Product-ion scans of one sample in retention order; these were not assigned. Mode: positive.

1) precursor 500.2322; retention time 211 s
104.0519 9
116.0696 88
185.0561 33
195.0411 6
195.0761 7
212.0671 5
213.1227 9
215.1388 15
240.0982 20
258.1084 19
268.0935 100
269.0961 10
286.1035 59
287.1051 8
293.1122 5
339.1666 20
340.1677 6
357.1759 11
367.1618 39
368.1632 7
385.1711 19
500.2296 26

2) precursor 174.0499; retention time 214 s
101.0367 6
102.0315 3
104.0483 41
105.0454 4
117.0561 25
118.0645 47
119.0681 5
128.0487 100
129.0485 9
130.0656 6
131.0589 3
132.0437 89
133.0462 9
146.0590 26

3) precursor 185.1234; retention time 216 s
97.9681 5
98.0603 5
109.0729 5
112.1117 11
114.0894 6
116.0489 54
120.0789 6
121.0742 6
122.0830 9
125.0700 69
126.0726 11
128.0568 5
135.0910 11
136.0986 9
139.0857 7
140.0930 10
141.1013 9
144.0443 100
181.0973 26
182.0985 4
183.0939 8
183.1497 19

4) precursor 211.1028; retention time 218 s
95.0591 31
96.0801 41
98.0590 100
103.0533 37
105.0710 38
106.0633 30
111.0896 39
114.0906 52
115.0543 49
118.0641 44
120.0802 38
121.0750 32
124.0743 38
137.0453 27
138.1281 41
140.0488 24
141.1015 24
154.0723 45
167.0610 73
168.0669 34
169.0743 24
185.0703 27

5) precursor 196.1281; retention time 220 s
96.0429 5
98.0590 7
105.0689 8
106.0639 7
107.0716 4
107.0838 5
108.0796 100
109.0834 7
111.0428 7
112.0745 4
122.0588 9
133.0993 5
134.0590 4
136.0754 13
136.0993 5
140.0698 30
149.1068 5
150.1269 10
152.0713 4
153.0777 31
154.0854 37
178.1227 7

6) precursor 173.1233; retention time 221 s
96.0799 18
98.0939 8
101.0370 17
102.0321 8
102.0435 8
103.0517 7
104.0482 52
105.0437 11
115.0546 12
116.0501 10
117.0562 32
118.0642 88
119.0677 11
128.0488 100
129.0453 19
130.0645 22
130.0843 6
131.0627 8
132.0439 79
133.0485 8
146.0595 25
147.0623 10

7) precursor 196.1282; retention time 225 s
98.0588 8
105.0685 10
106.0640 9
107.0712 7
107.0843 10
108.0431 5
108.0795 100
109.0831 10
111.0430 11
122.0595 8
126.0536 6
133.1002 5
135.1031 5
136.0744 16
140.0698 25
150.1271 15
152.0703 6
153.0775 39
154.0858 45
155.0891 6
168.1373 4
178.1214 10

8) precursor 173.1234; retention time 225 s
96.0791 12
101.0375 10
102.0308 6
102.0443 8
103.0533 11
104.0485 48
115.0535 12
117.0571 30
118.0635 79
119.0658 6
128.0495 89
128.1041 6
129.0480 7
129.0679 9
130.0638 15
132.0433 100
133.0447 10
144.0413 7
145.0755 14
146.0599 28
155.0610 7
156.0442 5

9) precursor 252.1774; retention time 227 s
95.0599 8
103.0530 6
110.0708 17
118.0646 7
120.0792 15
121.0750 15
122.0818 6
123.0542 18
123.0872 5
130.0649 8
145.0746 8
147.0889 8
149.0699 9
150.0788 20
151.0864 52
162.0900 6
165.1367 7
177.1031 13
193.1329 100
194.1370 22
205.1335 19
252.1788 5

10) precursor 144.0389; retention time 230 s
103.0517 7
105.9943 5
107.0585 5
108.0694 6
112.9540 3
115.0547 7
116.0492 100
117.0546 10
117.0734 3
118.0642 25
120.0427 6
121.0780 4
128.0491 5
129.0445 6
129.0585 4

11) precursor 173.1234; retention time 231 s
101.0379 14
103.0511 7
104.0484 54
105.0450 7
106.9976 9
115.0537 16
116.0554 9
117.0560 36
118.0645 48
128.0479 100
128.1053 17
129.0511 12
130.0645 21
132.0433 90
132.1012 17
133.0475 7
141.0571 7
142.0655 8
146.0593 18
168.0696 8
169.0764 20
170.0784 7

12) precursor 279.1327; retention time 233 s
106.0642 16
110.0704 9
115.0541 9
116.0696 7
120.0797 7
130.0640 6
136.0747 6
142.0402 6
145.0759 7
163.0865 10
170.0969 9
190.0784 12
191.0855 60
192.0932 93
193.0956 16
202.0772 21
203.0857 27
204.0917 14
205.1003 15
219.0809 8
220.0880 100
221.0923 17

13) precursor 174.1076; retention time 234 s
95.0443 11
101.0027 8
102.0458 11
103.0526 14
104.0483 25
105.0458 10
115.0537 13
117.0575 23
118.0642 81
119.0653 6
128.0492 88
128.1057 25
129.0491 7
130.0644 34
131.0620 17
132.0440 100
132.1004 24
133.0461 9
144.0670 8
145.0749 6
146.0605 16
170.0788 9

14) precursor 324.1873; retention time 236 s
98.0950 5
110.0596 6
116.0700 16
124.1119 4
135.0292 5
136.0752 4
139.0863 8
144.0431 4
146.0591 4
152.0561 19
153.1378 23
163.1232 5
174.0546 5
181.1333 100
182.1368 10
209.1283 3
265.1539 6

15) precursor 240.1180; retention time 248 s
105.0694 9
106.0638 65
107.0686 9
108.0441 7
110.0586 10
120.0439 30
123.0798 11
124.0746 8
131.0848 8
134.0592 42
138.0545 21
148.1113 11
151.0746 10
152.0699 100
153.0738 11
166.1215 9
176.1069 14
184.0599 7
194.1174 40
195.1210 7
195.1488 7
198.0754 11

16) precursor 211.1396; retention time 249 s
98.0588 74
99.0623 5
110.0593 3
112.0256 6
113.0697 4
114.0904 26
125.0705 3
126.0780 5
127.0860 7
137.0702 8
138.1270 47
139.1302 7
153.0653 17
154.0730 100
155.0777 10
155.1537 19
166.1223 4
183.1488 30
184.1520 4
194.1174 4

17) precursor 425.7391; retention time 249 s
98.0590 4
116.0696 45
129.1033 4
136.0754 7
140.0692 5
152.0698 5
155.0789 5
166.0614 8
183.1492 35
184.1511 7
187.1068 8
211.1442 100
212.1472 74
213.1231 18
213.1497 7
214.1269 4
215.1021 4
215.1390 6
217.1181 18
227.1023 3
265.1553 23
312.1931 16

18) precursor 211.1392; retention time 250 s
98.0588 76
99.0623 4
110.0593 4
112.0255 7
113.0704 3
114.0902 32
125.0699 3
126.0777 5
127.0857 8
137.0706 7
138.1270 45
139.1300 4
153.0656 18
154.0731 100
155.0778 9
155.1537 19
166.1224 3
183.1491 33
184.1528 4
194.1176 5

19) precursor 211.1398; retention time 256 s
96.0797 4
98.0587 64
110.0587 10
112.0252 4
114.0902 100
115.0936 8
125.0709 4
126.0786 6
127.0857 12
137.0705 5
138.1271 75
139.0853 8
139.1295 8
153.0656 15
154.0731 93
155.0782 4
155.1533 15
166.1224 15
167.0607 6
183.1490 36
184.1528 4
194.1189 6

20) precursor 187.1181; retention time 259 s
115.0533 100
116.0566 26
117.0563 8
118.0640 25
129.0697 3
140.0491 5
141.0561 6
142.0641 12
145.0758 11
154.0648 3
167.0614 3
168.0676 15
169.0711 5
171.0915 23
172.0981 8
181.0763 4
182.0830 9
183.0919 96
184.0948 39
185.0968 3

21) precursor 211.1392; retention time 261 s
96.0799 4
98.0588 79
99.0626 4
110.0590 10
112.0258 3
114.0904 100
115.0937 7
125.0700 4
126.0779 3
127.0861 12
137.0700 4
138.1271 63
139.1306 6
153.0654 10
154.0733 44
155.0767 6
155.1538 8
166.1227 12
183.1493 29
184.1525 3
194.1171 6

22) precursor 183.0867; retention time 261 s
115.0533 100
116.0554 10
140.0488 6
141.0567 5
142.0645 12
154.0644 3
167.0613 3
168.0679 15
181.0756 3

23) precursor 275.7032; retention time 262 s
95.0587 7
112.0860 22
114.0903 100
115.0937 7
116.0698 5
142.0853 65
143.0889 5
185.1652 6
213.1596 24
220.0887 4
225.1714 13
229.1343 4

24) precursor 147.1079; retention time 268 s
101.0381 19
102.9859 18
103.0541 12
115.0542 11
116.0476 22
117.0575 29
118.0649 100
119.0683 17
122.0593 10
125.0029 8
126.0362 11
127.0403 7
128.0495 82
129.0491 41
130.0408 11
130.0639 14
131.0669 10
132.0647 14
143.0742 10
144.0424 12
144.0806 34
145.0511 8

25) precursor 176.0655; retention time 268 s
103.0529 17
104.0482 23
105.0444 4
117.0563 16
118.0640 34
119.0670 4
123.0912 3
128.0487 41
129.0456 5
130.0643 100
131.0669 10
132.0438 37
133.0475 3
146.0592 11

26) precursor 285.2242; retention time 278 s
100.0744 3
114.0904 100
115.0933 7
131.1283 5
141.1127 9
142.0857 67
143.0889 6
185.1648 15
213.1595 24
214.1624 3
221.0919 5
227.1865 13
244.2131 62
245.2155 8

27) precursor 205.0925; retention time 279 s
103.0530 43
113.0691 6
115.0526 11
117.0551 11
118.0636 46
120.0797 100
121.0817 6
130.0637 31
132.0796 14
135.0919 12
142.0646 18
143.0726 14
144.0420 5
144.0815 9
146.0596 20
149.1062 5
159.0528 6
163.1227 5
170.0592 5
189.0729 8
202.0795 7
203.0871 7

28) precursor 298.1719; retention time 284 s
110.0705 19
116.0695 12
130.0638 11
130.0859 10
139.0863 37
143.0604 10
151.0860 37
153.1016 100
154.1049 14
155.0598 15
156.0438 12
171.1120 21
187.1082 92
188.1112 10
211.1242 13
213.0474 28
214.0529 13
223.0761 14
236.0814 32
255.0945 64
256.0964 10
284.0862 22

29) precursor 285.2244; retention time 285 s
100.0747 7
112.0870 6
114.0905 82
116.0696 19
128.1062 7
130.0645 100
131.0668 9
132.0801 7
142.0652 8
142.0858 58
159.0912 9
185.1639 10
192.0932 9
193.0960 6
213.1600 17
220.0885 19
221.0921 16
227.1866 6
237.0899 11
244.2132 35
266.1288 29
267.1308 6

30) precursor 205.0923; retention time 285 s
108.0423 9
117.0560 20
118.0641 55
120.0808 9
130.0635 16
133.0754 13
135.0903 11
142.0632 11
144.0441 19
145.0753 19
146.0588 12
148.0208 12
163.1220 12
171.0916 100
172.0990 33
176.0170 10
190.0771 11
201.1378 30
202.0285 9
202.0761 13
202.1400 14
203.0865 12

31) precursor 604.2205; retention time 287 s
116.0695 4
184.0758 7
197.1286 6
213.1231 100
214.1267 10
229.0973 29
245.1280 16
259.0918 7
277.1031 11
296.1965 30
297.1995 4
312.1915 6
328.1295 4
360.1914 37
361.1949 8
367.2697 8
395.2653 63
396.2673 11
457.1720 15
458.1729 3
492.3189 4
604.2243 28

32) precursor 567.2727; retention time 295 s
110.0701 8
116.0699 40
120.0799 6
128.0716 4
130.0851 4
134.0716 12
135.0550 8
144.0428 5
180.0746 8
206.1294 5
213.1232 33
214.1273 5
233.1402 6
234.1222 5
243.1334 5
247.1532 7
293.1603 100
294.1622 10
392.2305 11
420.2260 13
421.2215 5
567.2799 20

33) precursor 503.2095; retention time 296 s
116.0701 3
130.0643 8
183.0915 12
184.0756 48
185.0787 6
188.0707 6
213.1241 5
229.0971 100
230.1007 13
257.0920 3
283.1442 5
390.1798 3
503.2142 6

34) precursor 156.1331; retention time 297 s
115.0549 4
116.0486 40
117.0570 16
142.0517 7
143.0598 100
144.0675 27

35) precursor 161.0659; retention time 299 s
116.0485 35
117.0561 24
142.0523 7
143.0597 100
144.0666 40
145.0712 3

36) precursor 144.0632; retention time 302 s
103.0513 6
103.0635 4
104.9607 7
106.9952 6
112.0761 4
115.0204 3
115.0419 8
116.0482 36
116.9074 10
117.0564 100
118.0636 88
119.0642 8
121.0112 5
121.9707 3
131.0560 4
131.9597 5
133.0144 6
134.9200 4
142.0519 12
144.0656 8

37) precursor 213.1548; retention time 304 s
98.0590 17
100.0752 23
112.0742 7
113.0341 16
114.0905 21
116.0483 12
117.0555 7
118.0643 7
128.0488 8
130.0638 30
138.1273 6
140.1429 100
141.1468 10
144.0440 12
148.0209 6
154.0738 7
160.0215 6
168.1384 13
169.0762 6
185.1644 7
211.1444 8
213.1580 8

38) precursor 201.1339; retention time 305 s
98.0585 8
104.0481 3
107.0482 4
117.0579 8
118.0648 47
119.0679 5
127.0539 6
130.0640 10
131.0491 7
145.0741 6
154.0719 4
157.0767 10
158.0835 100
159.0876 17
171.0914 3
197.1307 3

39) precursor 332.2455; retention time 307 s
95.0591 9
112.0860 18
113.9999 5
114.0903 100
115.0935 7
118.0639 4
142.0858 46
143.0887 5
161.0440 4
171.0230 4
185.1646 8
189.0374 8
196.1329 9
213.1600 11
225.1710 7
326.2440 9

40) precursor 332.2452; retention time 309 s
95.0590 8
112.0860 37
114.0905 82
115.0939 6
142.0856 100
143.0888 8
150.1294 7
185.1642 20
189.0343 8
196.1337 16
213.1597 34
214.1630 5
220.1674 17
225.1709 22
226.1732 5
227.1750 10
255.1707 7
276.7094 8
306.0909 5
326.2436 48
327.2462 9
332.2490 9

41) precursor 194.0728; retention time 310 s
98.0587 47
100.0741 14
122.0622 17
124.1117 32
128.0475 16
130.0647 16
134.0597 19
135.0423 31
136.0972 19
141.1365 15
146.0600 24
150.0908 33
154.0726 60
155.0607 14
163.0859 20
164.1063 100
169.1328 69
177.9980 25
180.1012 17
191.0845 33
191.1184 17
192.0922 30

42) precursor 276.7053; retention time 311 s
104.0147 21
113.9996 16
117.0559 24
118.0642 34
120.0795 13
130.0643 24
132.0108 100
135.0259 22
143.0598 31
144.0797 16
145.0739 14
162.0368 30
191.0861 62
192.0936 91
202.0773 24
203.0845 21
204.0919 13
205.0999 12
220.0878 83
226.0970 17
249.0685 20
274.1004 16

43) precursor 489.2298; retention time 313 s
116.0695 100
117.0732 8
120.0803 11
130.0638 5
136.0744 12
148.0611 4
169.1335 23
173.1279 22
174.0536 5
184.0757 6
197.1275 15
201.1235 12
213.1231 79
214.1269 6
229.1184 6
233.1278 8
251.1189 9
261.1242 11
265.1169 7
316.1876 9
326.1700 10
489.2339 11

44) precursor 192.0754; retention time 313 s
98.0580 41
106.0277 99
108.0801 29
109.0752 53
118.0642 48
128.0483 41
130.0649 81
135.0911 29
136.0985 33
137.1095 25
144.0440 57
145.0742 26
151.1221 25
154.0748 58
163.0867 49
164.1068 100
165.1400 54
166.1471 38
169.1303 25
177.9968 43
189.0691 32
190.0764 32

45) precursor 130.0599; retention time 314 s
95.0484 21
99.9328 12
101.0334 8
102.0458 19
103.0530 100
104.0490 22
104.1273 9
105.0466 34
117.0574 34
128.0495 23

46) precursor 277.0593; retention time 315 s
104.0149 20
114.0002 11
117.0563 19
118.0640 19
120.0790 7
130.0643 23
132.0106 100
133.0136 6
135.0258 11
143.0585 7
145.0765 7
160.0223 8
162.0381 15
191.0856 21
192.0929 37
202.0771 8
203.0847 12
205.1016 9
219.0809 6
220.0885 44
235.1108 5
249.0692 18

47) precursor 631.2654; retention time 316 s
116.0699 22
130.0495 5
147.0761 12
183.0915 8
184.0755 35
188.0710 5
213.1237 17
229.0973 100
230.1014 16
241.0808 12
245.1017 4
255.1491 5
258.1093 28
276.1197 25
283.1449 6
328.1639 7
356.1615 9
358.1389 9
485.2018 17
486.2084 6
627.2689 4
631.2748 6

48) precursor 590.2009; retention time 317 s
116.0695 16
130.0645 29
130.0858 11
158.0602 100
159.0635 11
184.0756 4
213.1232 14
243.0584 7
287.0812 20
288.0853 4
300.1344 6
304.1324 19
334.1211 9
387.1510 3
389.1622 5
433.1536 22
434.1563 5
461.1291 5
491.1728 5
544.2034 5
545.1921 4
590.2068 93

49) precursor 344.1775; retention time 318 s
114.0903 100
115.0937 7
125.1061 5
126.0902 5
141.1117 3
142.0856 44
153.1017 7
154.0857 4
185.1643 6
187.1075 4
213.1593 9
227.1858 4
244.2130 14
326.2440 4

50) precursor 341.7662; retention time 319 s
114.0903 98
115.0938 7
141.1127 9
142.0855 100
143.0888 8
153.1019 8
154.0860 5
185.1649 29
187.1077 8
196.1332 5
199.1076 5
213.1597 36
214.1631 5
227.1821 7
244.2132 33
245.2157 5
255.1699 8
299.1601 5
326.2436 33
327.2463 7
340.2600 5
341.7705 15

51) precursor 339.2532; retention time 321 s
100.0745 3
100.1110 5
112.0855 5
114.0904 92
115.0937 6
141.1127 7
142.0855 100
143.0887 7
185.1645 26
196.1329 5
213.1595 34
214.1626 5
227.1811 5
244.2131 30
245.2159 4
255.1700 7
326.2437 32
327.2463 6

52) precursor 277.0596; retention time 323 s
103.0525 9
104.0156 24
113.9998 17
115.0543 16
116.0614 9
117.0565 15
118.0641 19
120.0794 17
130.0653 19
132.0108 79
144.0801 24
145.0750 9
149.0419 21
160.0207 11
162.0373 20
191.0858 65
192.0936 78
202.0777 14
203.0845 27
204.0927 12
220.0881 100
249.0694 14

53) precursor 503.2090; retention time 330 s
130.0645 9
183.0917 13
184.0757 48
185.0792 5
188.0705 7
229.0970 100
230.1004 12
257.0917 4
283.1442 4
328.1653 3
503.2132 5

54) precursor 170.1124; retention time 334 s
99.0103 28
103.0533 31
104.0488 33
115.0524 25
118.0625 59
118.9661 25
119.9996 22
122.0603 24
128.0488 100
129.0665 34
132.0463 49
143.0582 46
144.0429 25
148.0166 22
148.9310 39
150.0536 30
152.0412 22
153.0452 25
154.0614 35
155.0589 22
160.0213 27
168.0666 45

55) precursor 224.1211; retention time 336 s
95.0864 5
103.0527 15
104.0491 5
110.0694 13
120.0788 12
124.0757 4
129.0981 7
130.0658 13
139.0886 6
145.9668 6
149.1063 7
153.0726 5
154.0678 9
155.0862 4
166.0685 5
181.0752 13
182.0841 100
183.0910 10
191.0855 14
192.0882 5
192.1032 6
193.0987 6

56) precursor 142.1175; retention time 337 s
95.0657 6
96.0655 9
103.0410 5
112.0953 10
115.0526 31
116.0123 5
116.0483 100
116.9112 9
117.0544 14
118.0630 18
120.0418 8
122.0951 11
123.0908 6
126.9333 6
133.0733 9
134.9201 11
136.0591 8

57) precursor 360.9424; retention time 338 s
95.0843 6
102.0368 9
109.1002 6
116.0693 15
129.1014 27
144.0440 16
216.0324 8
217.0609 9
257.1977 12
289.2163 6
294.8932 11
295.2256 7
303.0797 7
342.0542 13
347.0711 13
349.2684 6
354.9432 26
355.2750 16
358.1201 12
358.9438 33
359.2755 19
360.9462 100

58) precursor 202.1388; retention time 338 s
103.0542 5
110.0686 8
118.0644 17
119.0675 5
120.0810 4
125.1136 4
126.0219 3
126.0887 4
130.0645 6
131.0615 3
132.1016 100
142.1212 17
145.0765 3
154.0641 6
155.0603 8
155.0775 4
158.0813 4
161.0287 5
176.0539 7
178.0744 4
178.0928 4
192.0925 4

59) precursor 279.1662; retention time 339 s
105.0686 7
110.0708 5
115.0529 8
120.0808 7
128.0607 5
132.0799 8
132.1010 19
142.1218 5
178.0821 5
189.0693 4
190.0780 8
191.0855 60
192.0932 100
193.0973 16
202.0772 22
203.0851 37
204.0928 18
205.1016 20
219.0803 12
220.0882 97
221.0925 14
235.1131 5

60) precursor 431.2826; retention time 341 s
114.0908 9
116.0701 7
132.1012 6
144.0445 4
159.1129 100
160.1158 8
173.1276 4
187.1076 33
245.1857 54
246.1886 8
300.1914 5

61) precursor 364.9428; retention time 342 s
102.0362 11
109.1003 4
116.0690 22
120.0788 4
129.1023 19
144.0448 14
174.0551 4
217.0597 9
218.0470 4
222.1259 5
257.0749 5
257.1953 5
294.8918 7
295.2263 4
296.2607 4
303.0787 13
347.0694 20
358.9425 26
359.2761 21
360.9447 10
361.2796 9
364.9470 100

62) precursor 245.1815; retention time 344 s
95.0588 19
95.0833 13
98.0587 34
103.0522 14
110.0709 19
117.0577 12
120.0798 100
121.0827 12
130.0645 16
137.0703 14
143.0849 25
144.0457 24
154.0736 40
155.0718 11
156.0930 27
157.1016 12
158.0634 13
166.9960 13
170.0956 20
171.1165 29
172.1169 17
198.1261 21

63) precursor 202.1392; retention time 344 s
103.0532 23
108.0803 21
110.0050 27
110.0690 34
116.0494 23
117.0581 24
127.0513 39
130.0641 44
132.1017 100
142.0529 32
143.0727 38
144.1291 22
153.0101 23
154.0652 31
155.0610 24
158.0837 48
159.0900 34
160.0224 57
161.0363 23
162.1130 21
176.0557 24
190.0784 32

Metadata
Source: Photorhabdus or Xenorhabdus
MS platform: impact
Preparation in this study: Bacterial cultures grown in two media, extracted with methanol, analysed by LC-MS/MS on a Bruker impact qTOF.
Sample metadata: extract: methanol; method: Bruker impact qTOF LC-MS/MS; material: bacterial culture extract
Project: PhotoXeno Thai screen
Accession: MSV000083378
